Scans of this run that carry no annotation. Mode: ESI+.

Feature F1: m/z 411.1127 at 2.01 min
strong (>30%): 323.1335 367.1234 411.1131
medium (5-30%): 216.0632 217.0666 324.1368
weak (<5%): 232.0786 368.1261

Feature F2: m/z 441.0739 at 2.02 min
strong (>30%): 353.0950
medium (5-30%): 132.0806 149.0047 164.9998 222.0216 296.0735 353.1168 354.0972 371.1053
weak (<5%): 279.0430

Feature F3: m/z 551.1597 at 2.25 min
strong (>30%): 217.0618 551.1602
medium (5-30%): 372.1023 392.1251 473.1828
weak (<5%): 139.0865 218.0658 239.1176 474.1869 507.1698

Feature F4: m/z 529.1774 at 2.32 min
strong (>30%): 195.0798
medium (5-30%): 140.0705 160.0427 176.0706 252.1013 370.1431
weak (<5%): 110.0600 120.0809 196.0836 217.0642

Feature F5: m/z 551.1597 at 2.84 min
strong (>30%): 217.0619 551.1605
medium (5-30%): 372.1024 392.1256 473.1830
weak (<5%): 139.0866 215.0461 218.0657 239.1178 507.1709

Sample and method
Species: Mus musculus
Acquired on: Q Exactive
Study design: Primary mouse neuronal cultures were fractionated by C18 reversed-phase chromatography and the collected fractions analysed by untargeted LC-MS/MS.
This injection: extract: methanol-water (1:1), C18 fractions; material: primary neuronal culture; method: Q Exactive, C18 reverse phase, ESI positive, data-dependent MS/MS
Data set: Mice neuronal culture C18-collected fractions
